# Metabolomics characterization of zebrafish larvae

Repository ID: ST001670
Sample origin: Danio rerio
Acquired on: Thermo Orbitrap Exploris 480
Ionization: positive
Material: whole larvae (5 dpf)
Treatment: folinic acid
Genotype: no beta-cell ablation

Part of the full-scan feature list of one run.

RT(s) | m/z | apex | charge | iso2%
446 | 373.912 | 1.3e5 | - | -
446 | 338.076 | 1.3e5 | - | -
446 | 606.085 | 1.3e5 | - | -
446 | 402.092 | 1.2e5 | - | -
446 | 348.082 | 1.1e5 | - | -
446 | 75.075 | 1.0e5 | - | -
446 | 160.097 | 1.0e5 | - | -
446 | 152.057 | 1.0e5 | - | -
446 | 317.166 | 9.7e4 | - | -
446 | 362.171 | 9.0e4 | - | -
446 | 316.961 | 9.0e4 | - | -
446 | 280.964 | 9.0e4 | - | -
446 | 322.124 | 8.5e4 | - | -
446 | 148.097 | 7.9e4 | - | -
446 | 199.091 | 7.8e4 | - | -
447 | 690.160 | 7.5e5 | - | -
447 | 320.157 | 6.1e5 | - | -
447 | 262.104 | 6.0e5 | - | -
447 | 186.016 | 5.1e5 | - | -
447 | 300.984 | 5.0e5 | - | -
447 | 249.047 | 4.5e5 | - | -
447 | 329.013 | 3.4e5 | - | -
447 | 259.957 | 3.1e5 | - | -
447 | 143.081 | 3.1e5 | - | -
447 | 273.037 | 3.0e5 | - | -
447 | 279.065 | 2.9e5 | - | -
447 | 161.038 | 2.8e5 | - | -
447 | 346.586 | 2.7e5 | - | -
447 | 277.968 | 2.4e5 | - | -
447 | 689.157 | 2.4e5 | - | -
447 | 98.984 | 2.3e5 | - | -
447 | 516.096 | 2.3e5 | - | -
447 | 275.935 | 2.2e5 | - | -
447 | 205.131 | 2.1e5 | - | -
447 | 360.207 | 2.0e5 | - | -
447 | 332.562 | 1.9e5 | - | -
447 | 76.908 | 1.9e5 | - | -
447 | 194.102 | 1.5e5 | - | -
447 | 73.791 | 1.5e5 | - | -
447 | 507.027 | 1.5e5 | - | -
447 | 319.154 | 1.3e5 | - | -
447 | 347.024 | 1.2e5 | - | -
447 | 363.114 | 1.2e5 | - | -
447 | 244.093 | 1.1e5 | - | -
447 | 129.066 | 1.1e5 | - | -
447 | 459.050 | 1.1e5 | - | -
447 | 224.128 | 1.1e5 | - | -
447 | 292.114 | 9.3e4 | - | -
447 | 261.037 | 7.7e5 | 1 | -
447 | 203.007 | 6.0e5 | - | -
447 | 222.001 | 5.3e5 | - | -
447 | 176.128 | 4.1e5 | - | -
447 | 231.098 | 4.0e5 | - | -
447 | 158.129 | 3.6e5 | - | -
447 | 522.019 | 3.5e5 | - | -
447 | 489.115 | 3.1e5 | - | -
447 | 218.984 | 2.8e5 | - | -
447 | 94.045 | 2.7e5 | - | -
447 | 425.177 | 2.1e5 | - | -
447 | 274.125 | 2.0e5 | - | -
447 | 146.064 | 2.0e5 | - | -
447 | 240.012 | 2.0e5 | - | -
447 | 126.022 | 1.9e5 | - | -
447 | 241.118 | 1.9e5 | - | -
447 | 144.066 | 1.8e5 | - | -
447 | 344.085 | 1.7e5 | - | -
447 | 217.118 | 1.7e5 | - | -
447 | 378.151 | 1.6e5 | - | -
447 | 263.028 | 1.6e5 | - | -
447 | 221.017 | 1.4e5 | - | -
447 | 112.023 | 1.3e5 | - | -
447 | 605.980 | 1.2e5 | - | -
447 | 306.129 | 1.2e5 | - | -
447 | 525.028 | 1.1e5 | - | -
447 | 642.968 | 1.1e5 | - | -
447 | 617.022 | 1.1e5 | - | -
447 | 234.108 | 1.1e5 | - | -
447 | 563.923 | 8.3e4 | - | -
447 | 774.053 | 8.0e4 | - | -
448 | 225.016 | 8.1e5 | - | -
448 | 231.036 | 6.5e5 | - | -
448 | 278.064 | 6.2e5 | - | -
448 | 287.064 | 5.4e5 | - | -
448 | 221.037 | 5.0e5 | - | -
448 | 284.084 | 4.7e5 | - | -
448 | 142.035 | 3.9e5 | - | -
448 | 193.082 | 3.7e5 | - | -
448 | 183.061 | 3.5e5 | - | -
448 | 316.150 | 3.2e5 | - | -
448 | 267.057 | 3.2e5 | - | -
448 | 189.123 | 3.1e5 | - | -
448 | 207.005 | 2.9e5 | - | -
448 | 124.024 | 2.5e5 | - | -
448 | 246.108 | 2.4e5 | - | -
448 | 213.025 | 2.2e5 | - | -
448 | 221.077 | 1.9e5 | - | -
448 | 127.039 | 1.9e5 | - | -
448 | 544.991 | 1.7e5 | - | -
448 | 82.537 | 1.6e5 | - | -
448 | 285.119 | 1.5e5 | - | -
448 | 314.171 | 1.5e5 | - | -
448 | 199.999 | 1.5e5 | - | -
448 | 255.145 | 1.4e5 | - | -
448 | 447.112 | 1.4e5 | - | -
448 | 589.010 | 1.4e5 | - | -
448 | 133.059 | 1.4e5 | - | -
448 | 106.086 | 1.3e5 | - | -
448 | 413.124 | 1.3e5 | - | -
448 | 199.144 | 1.3e5 | - | -
448 | 586.018 | 1.2e5 | - | -
448 | 360.080 | 1.2e5 | - | -
448 | 768.033 | 1.0e5 | - | -
448 | 283.019 | 8.1e4 | - | -
448 | 270.120 | 7.9e4 | - | -
449 | 246.091 | 6.6e5 | - | -
449 | 218.059 | 6.2e5 | - | -
449 | 164.093 | 3.4e5 | - | -
449 | 447.068 | 3.2e5 | - | -
449 | 201.033 | 2.0e5 | - | -
449 | 257.054 | 1.4e5 | - | -
449 | 332.193 | 1.3e5 | - | -
449 | 350.085 | 1.1e5 | - | -
449 | 152.049 | 1.1e5 | - | -
449 | 307.083 | 4.7e5 | 2 | -
449 | 637.203 | 4.7e5 | - | -
449 | 271.104 | 4.4e5 | 1 | -
449 | 625.181 | 2.8e5 | - | -
449 | 313.596 | 1.8e5 | - | -
449 | 319.606 | 1.4e5 | - | -
450 | 87.092 | 2.1e5 | - | -
450 | 71.024 | 1.3e5 | - | -
450 | 636.199 | 1.0e5 | - | -
450 | 602.170 | 8.1e4 | - | -
451 | 886.608 | 1.2e5 | - | -
451 | 376.146 | 1.1e5 | - | -
451 | 354.092 | 1.0e5 | - | -
451 | 601.058 | 8.7e4 | - | -
451 | 251.028 | 8.4e4 | - | -
451 | 333.140 | 8.3e4 | - | -
451 | 91.052 | 8.2e4 | - | -
451 | 888.688 | 8.1e4 | - | -
451 | 502.003 | 6.7e5 | 1 | -
451 | 181.028 | 6.5e5 | - | -
451 | 888.378 | 6.4e5 | - | -
451 | 93.059 | 5.4e5 | - | -
451 | 140.002 | 5.3e5 | - | -
451 | 495.999 | 4.7e5 | - | -
451 | 513.027 | 3.3e5 | - | -
451 | 323.075 | 3.3e5 | - | -
451 | 249.156 | 2.9e5 | - | -
451 | 574.024 | 1.7e5 | - | -
451 | 578.031 | 1.5e5 | - | -
451 | 744.229 | 1.3e5 | - | -
451 | 547.972 | 1.3e5 | - | -
451 | 482.149 | 1.3e5 | - | -
451 | 168.109 | 1.1e5 | - | -
451 | 93.065 | 9.2e4 | - | -
451 | 255.035 | 8.4e4 | - | -
451 | 884.530 | 8.4e4 | - | -
452 | 483.992 | 8.2e5 | 1 | -
452 | 888.455 | 7.7e5 | - | -
452 | 168.103 | 5.7e5 | - | -
452 | 367.150 | 3.9e5 | 1 | -
452 | 335.095 | 3.8e5 | - | -
452 | 154.059 | 3.6e5 | - | -
452 | 191.066 | 2.8e5 | - | -
452 | 888.532 | 2.5e5 | - | -
452 | 887.763 | 2.4e5 | - | -
452 | 352.122 | 2.3e5 | - | -
452 | 163.110 | 1.9e5 | - | -
452 | 158.012 | 1.9e5 | - | -
452 | 214.067 | 1.7e5 | - | -
452 | 639.073 | 1.5e5 | - | -
452 | 888.610 | 1.5e5 | - | -
452 | 349.136 | 1.4e5 | - | -
452 | 170.032 | 1.4e5 | - | -
452 | 319.125 | 1.3e5 | - | -
452 | 506.945 | 9.4e4 | - | -
452 | 167.099 | 9.4e4 | - | -
452 | 886.989 | 8.6e4 | - | -
452 | 112.076 | 8.1e4 | - | -
452 | 199.039 | 7.8e4 | - | -
453 | 496.015 | 2.8e5 | - | -
453 | 358.113 | 1.6e5 | - | -
453 | 505.961 | 9.7e4 | - | -
453 | 887.067 | 8.4e4 | - | -
453 | 306.177 | 8.1e4 | - | -
453 | 136.048 | 8.0e4 | - | -
453 | 118.061 | 5.5e5 | - | -
454 | 197.103 | 2.0e5 | - | -
454 | 179.093 | 1.5e5 | - | -
454 | 156.042 | 1.2e5 | - | -
454 | 376.183 | 1.1e5 | - | -
454 | 184.094 | 9.8e4 | - | -
455 | 196.119 | 1.7e5 | - | -
455 | 99.055 | 1.5e5 | - | -
455 | 86.060 | 4.0e5 | - | -
455 | 246.111 | 3.1e5 | - | -
455 | 488.235 | 2.9e5 | 1 | -
455 | 243.109 | 1.1e5 | - | -
455 | 538.015 | 1.0e5 | - | -
456 | 154.087 | 3.2e5 | - | -
456 | 199.001 | 8.9e4 | - | -
457 | 173.128 | 7.1e5 | 1 | -
457 | 197.129 | 4.4e5 | - | -
457 | 539.017 | 3.8e5 | - | -
457 | 291.130 | 3.6e5 | - | -
457 | 231.170 | 3.0e5 | - | -
457 | 187.108 | 2.7e5 | - | -
457 | 283.045 | 2.5e5 | - | -
457 | 144.102 | 2.4e5 | - | -
457 | 152.071 | 2.3e5 | - | -
457 | 515.329 | 2.1e5 | - | -
457 | 649.023 | 1.6e5 | - | -
457 | 227.139 | 1.4e5 | - | -
457 | 389.180 | 1.4e5 | - | -
457 | 305.152 | 1.0e5 | - | -
457 | 514.326 | 9.4e4 | - | -
457 | 158.117 | 7.9e4 | - | -
458 | 125.076 | 7.4e5 | - | -
458 | 102.055 | 5.2e5 | - | -
458 | 74.060 | 4.6e5 | - | -
458 | 228.143 | 4.1e5 | 1 | -
458 | 332.145 | 2.5e5 | - | -
458 | 164.008 | 1.5e5 | - | -
458 | 385.220 | 1.4e5 | - | -
458 | 237.012 | 1.2e5 | - | -
458 | 78.067 | 1.1e5 | - | -
458 | 105.068 | 1.1e5 | - | -
458 | 265.043 | 9.8e4 | - | -
458 | 514.299 | 9.6e4 | - | -
458 | 534.173 | 8.6e4 | - | -
458 | 405.198 | 8.1e4 | - | -
458 | 224.128 | 8.1e4 | - | -
458 | 424.193 | 8.0e4 | - | -
458 | 280.092 | 7.4e5 | 1 | -
458 | 191.103 | 6.9e5 | 1 | -
458 | 109.081 | 6.4e5 | - | -
458 | 79.043 | 3.5e5 | - | -
458 | 391.183 | 1.7e5 | - | -
458 | 129.066 | 8.9e4 | - | -
459 | 515.213 | 3.6e5 | 1 | -
459 | 296.066 | 3.0e5 | - | -
459 | 296.091 | 1.0e5 | - | -
459 | 91.070 | 9.0e4 | - | -
460 | 81.045 | 7.2e5 | - | -
460 | 181.106 | 3.0e5 | - | -
460 | 166.115 | 2.9e5 | - | -
460 | 194.118 | 1.7e5 | - | -
460 | 183.128 | 1.4e5 | - | -
460 | 104.107 | 1.4e5 | - | -
460 | 218.114 | 1.0e5 | - | -
460 | 125.000 | 9.9e4 | - | -
460 | 459.146 | 9.5e4 | - | -
460 | 425.045 | 9.2e4 | - | -
460 | 316.163 | 8.2e4 | - | -
460 | 441.111 | 6.2e5 | 1 | 10
460 | 252.144 | 4.1e5 | 1 | -
460 | 166.102 | 2.7e5 | - | -
460 | 189.123 | 2.2e5 | - | -
460 | 199.144 | 1.6e5 | - | -
460 | 177.087 | 1.4e5 | - | -
460 | 377.167 | 1.1e5 | - | -
460 | 454.136 | 1.0e5 | - | -
460 | 261.118 | 9.1e4 | - | -
460 | 180.103 | 8.8e4 | - | -
461 | 520.157 | 5.9e5 | 1 | -
461 | 176.128 | 4.1e5 | - | -
461 | 229.067 | 2.4e5 | - | -
461 | 304.162 | 2.1e5 | - | -
461 | 410.221 | 2.1e5 | - | -
461 | 305.134 | 1.6e5 | - | -
461 | 507.133 | 1.6e5 | - | -
461 | 261.102 | 1.5e5 | - | -
461 | 519.154 | 1.1e5 | - | -
461 | 130.043 | 1.1e5 | - | -
461 | 288.096 | 1.1e5 | - | -
461 | 294.145 | 9.5e4 | - | -
461 | 484.117 | 9.4e4 | - | -
461 | 185.032 | 8.8e4 | - | -
461 | 198.124 | 8.1e4 | - | -
461 | 366.214 | 7.7e4 | - | -
462 | 440.120 | 5.3e5 | - | -
462 | 441.176 | 4.9e5 | - | -
462 | 169.058 | 4.6e5 | - | -
462 | 275.081 | 3.5e5 | - | -
462 | 242.115 | 3.1e5 | - | -
462 | 86.096 | 1.1e5 | - | -
462 | 210.072 | 1.1e5 | - | -
462 | 439.117 | 7.9e4 | - | -
462 | 76.076 | 2.6e5 | - | -
462 | 89.055 | 1.6e5 | - | -
462 | 152.081 | 1.1e5 | - | -
462 | 425.266 | 8.3e4 | - | -
463 | 153.084 | 6.5e5 | - | -
463 | 405.209 | 6.4e5 | 1 | -
463 | 148.074 | 5.7e5 | - | -
463 | 375.224 | 2.8e5 | 1 | -
463 | 341.128 | 1.4e5 | - | -
463 | 226.050 | 1.4e5 | - | -
463 | 362.133 | 1.4e5 | - | -
463 | 654.072 | 1.4e5 | - | -
463 | 153.090 | 1.4e5 | - | -
463 | 325.092 | 1.2e5 | - | -
463 | 222.077 | 1.2e5 | - | -
463 | 293.146 | 9.0e4 | - | -
463 | 403.230 | 8.8e4 | - | -
463 | 131.047 | 7.8e4 | - | -
464 | 206.055 | 7.9e5 | 1 | -
464 | 222.029 | 2.9e5 | - | -
464 | 385.129 | 2.5e5 | 1 | -
464 | 399.129 | 2.3e5 | - | -
464 | 198.052 | 2.2e5 | - | -
464 | 185.071 | 1.9e5 | - | -
464 | 238.045 | 1.4e5 | - | -
464 | 315.115 | 1.3e5 | - | -
464 | 135.060 | 1.1e5 | - | -
464 | 267.023 | 8.5e4 | - | -
464 | 361.198 | 8.0e4 | - | -
464 | 102.091 | 1.6e5 | - | -
465 | 81.045 | 6.8e5 | - | -
466 | 88.039 | 5.9e5 | - | -
466 | 361.183 | 4.5e5 | 1 | -
466 | 213.124 | 4.2e5 | - | -
466 | 256.150 | 2.7e5 | - | -
466 | 258.145 | 2.1e5 | - | -
466 | 276.155 | 1.8e5 | - | -
466 | 204.098 | 1.1e5 | - | -
466 | 474.206 | 1.0e5 | - | -
466 | 124.087 | 6.8e5 | - | -
466 | 432.122 | 6.5e5 | 1 | -
466 | 259.085 | 2.4e5 | - | -
466 | 267.070 | 2.2e5 | - | -
466 | 377.203 | 2.1e5 | 1 | -
466 | 418.230 | 2.1e5 | 1 | -
466 | 110.057 | 1.7e5 | - | -
466 | 586.320 | 1.4e5 | 1 | -
466 | 83.060 | 1.2e5 | - | -
466 | 115.087 | 1.1e5 | - | -
466 | 327.112 | 1.1e5 | - | -
466 | 196.073 | 1.0e5 | - | -
466 | 273.149 | 9.3e4 | - | -
466 | 322.187 | 8.9e4 | - | -
466 | 188.040 | 8.5e4 | - | -
466 | 202.065 | 8.4e4 | - | -
466 | 116.034 | 8.0e4 | - | -
466 | 167.090 | 7.9e4 | - | -
466 | 171.113 | 7.8e4 | - | -
466 | 111.092 | 7.7e4 | - | -
467 | 139.068 | 6.0e5 | - | -
467 | 87.055 | 3.9e5 | - | -
467 | 262.051 | 2.9e5 | - | -
467 | 389.215 | 2.7e5 | 1 | -
467 | 185.114 | 2.2e5 | - | -
467 | 277.109 | 2.1e5 | - | -
467 | 173.092 | 1.9e5 | - | -
467 | 285.176 | 1.7e5 | - | -
467 | 163.071 | 1.6e5 | - | -
467 | 192.123 | 1.4e5 | - | -
467 | 371.113 | 9.9e4 | - | -
468 | 333.177 | 3.3e5 | 1 | -
468 | 441.155 | 2.7e5 | 1 | -
468 | 260.102 | 1.5e5 | - | -
468 | 298.097 | 8.3e4 | - | -
468 | 242.135 | 5.5e5 | - | -
468 | 241.131 | 9.2e4 | - | -
468 | 391.194 | 8.4e4 | - | -
469 | 227.114 | 1.3e5 | - | -
470 | 81.045 | 5.2e5 | - | -
470 | 159.088 | 1.3e5 | - | -
470 | 384.129 | 8.2e4 | - | -
470 | 198.087 | 4.7e5 | - | -
470 | 363.188 | 2.5e5 | 1 | -
470 | 253.130 | 2.1e5 | - | -
470 | 386.113 | 1.9e5 | 1 | -
470 | 282.156 | 1.7e5 | 1 | -
470 | 190.082 | 1.3e5 | - | -
471 | 264.119 | 5.1e5 | 1 | -
472 | 268.104 | 1.5e5 | 1 | -
472 | 152.057 | 1.0e5 | - | -
472 | 101.017 | 9.1e4 | - | -
473 | 85.076 | 6.7e5 | 1 | -
473 | 81.045 | 5.7e5 | - | -
473 | 475.177 | 9.8e4 | - | -
473 | 448.166 | 8.9e4 | - | -
474 | 360.150 | 6.7e5 | 1 | -
474 | 343.124 | 4.4e5 | 1 | -
474 | 365.106 | 4.0e5 | 1 | -
474 | 325.113 | 1.6e5 | 1 | -
475 | 110.071 | 7.6e5 | - | -
475 | 367.066 | 3.6e5 | - | -
475 | 266.124 | 3.1e5 | 1 | -
475 | 310.176 | 1.9e5 | 1 | -
475 | 286.140 | 1.3e5 | - | -
475 | 85.028 | 1.2e5 | - | -
475 | 156.068 | 1.2e5 | - | -
475 | 460.240 | 1.1e5 | - | -
475 | 244.140 | 1.1e5 | - | -
475 | 381.080 | 1.0e5 | - | -
475 | 112.051 | 8.0e4 | - | -
